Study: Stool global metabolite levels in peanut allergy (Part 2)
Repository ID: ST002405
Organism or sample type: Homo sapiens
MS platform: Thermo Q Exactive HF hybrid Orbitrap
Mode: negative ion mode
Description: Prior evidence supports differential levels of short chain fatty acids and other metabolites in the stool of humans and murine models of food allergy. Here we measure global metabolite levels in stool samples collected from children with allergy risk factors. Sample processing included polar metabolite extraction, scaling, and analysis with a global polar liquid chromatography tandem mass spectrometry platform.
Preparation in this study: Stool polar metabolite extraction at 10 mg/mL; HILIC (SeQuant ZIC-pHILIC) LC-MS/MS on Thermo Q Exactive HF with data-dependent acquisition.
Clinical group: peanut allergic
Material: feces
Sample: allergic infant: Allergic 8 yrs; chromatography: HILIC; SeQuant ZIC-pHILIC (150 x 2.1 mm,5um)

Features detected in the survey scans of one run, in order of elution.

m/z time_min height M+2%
150.5857 8.57 8.6e4 -
323.0297 8.57 8.5e4 -
143.0343 8.57 7.0e4 -
341.1966 8.57 5.9e4 -
400.1458 8.57 5.8e4 -
145.0611 8.57 5.3e4 -
89.0384 8.57 5.3e4 -
155.0455 8.57 4.8e4 -
198.1075 8.57 4.5e4 -
325.0414 8.60 2.5e5 -
372.1159 8.60 2.0e5 -
397.1866 8.60 1.2e5 -
150.0787 8.60 1.2e5 -
108.0190 8.60 1.0e5 -
142.0502 8.60 8.3e4 -
242.0782 8.60 6.8e4 -
189.0397 8.60 6.1e4 -
193.0174 8.60 6.0e4 -
331.0895 8.60 5.6e4 -
255.1350 8.60 5.2e4 -
225.0959 8.60 5.0e4 -
205.0348 8.60 4.9e4 -
154.0614 8.60 4.6e4 -
277.1293 8.60 4.5e4 -
100.0394 8.62 2.1e5 -
214.0214 8.62 2.0e5 -
272.0776 8.62 1.2e5 -
261.0986 8.62 7.8e4 -
93.0276 8.62 7.7e4 -
246.0978 8.62 7.0e4 -
217.0348 8.62 6.3e4 -
129.0550 8.62 6.1e4 -
366.1166 8.62 5.7e4 -
122.0239 8.62 5.6e4 -
124.0397 8.62 5.2e4 -
125.0964 8.62 5.0e4 -
333.0954 8.64 2.6e5 -
235.0082 8.64 2.6e5 -
234.0881 8.64 1.9e5 -
108.0195 8.64 1.1e5 -
173.0450 8.64 1.1e5 -
198.0401 8.64 9.7e4 -
330.1668 8.64 9.1e4 -
247.1187 8.64 8.2e4 -
242.1034 8.64 7.9e4 -
191.0183 8.64 6.7e4 -
170.0943 8.64 6.7e4 -
198.0884 8.64 6.7e4 -
187.0521 8.64 6.3e4 -
231.1238 8.64 6.3e4 -
151.0473 8.64 6.2e4 -
127.0392 8.64 5.3e4 -
150.9590 8.64 5.0e4 -
170.0564 8.64 4.6e4 -
130.0627 8.64 4.4e4 -
153.0296 8.67 2.3e5 -
261.1343 8.67 1.6e5 -
201.0763 8.67 1.5e5 -
387.1084 8.67 1.1e5 -
244.0655 8.67 9.3e4 -
203.0668 8.67 8.6e4 -
151.0440 8.67 7.3e4 -
395.0955 8.67 7.1e4 -
188.0672 8.67 6.5e4 -
185.0926 8.67 6.4e4 -
198.0897 8.67 6.4e4 -
113.0598 8.67 5.4e4 -
283.2649 8.67 5.3e4 -
151.0066 8.67 5.1e4 -
308.1361 8.67 4.9e4 -
93.5457 8.69 3.1e5 -
144.9748 8.69 2.3e5 -
143.1072 8.69 1.3e5 -
187.1430 8.69 1.2e5 -
181.0362 8.69 8.2e4 -
191.0995 8.69 6.7e4 -
180.0522 8.69 6.6e4 -
231.1234 8.69 6.3e4 -
142.0503 8.69 5.9e4 -
352.1249 8.69 5.0e4 -
305.1604 8.69 4.7e4 -
210.0769 8.69 4.5e4 -
125.0349 8.72 2.0e5 -
255.1086 8.72 1.0e5 -
172.0609 8.72 9.2e4 -
193.0502 8.72 8.9e4 -
146.0452 8.72 7.5e4 -
333.1302 8.72 6.1e4 -
127.0394 8.72 5.3e4 -
194.0746 8.72 4.8e4 -
351.1299 8.72 4.8e4 -
135.0445 8.72 4.6e4 -
223.0820 8.75 2.4e5 -
455.1769 8.75 2.0e5 -
383.2072 8.75 5.7e4 -
309.1455 8.75 5.4e4 -
139.0508 8.75 4.9e4 -
116.0342 8.75 4.8e4 -
239.0923 8.75 4.7e4 -
182.0454 8.77 2.4e5 -
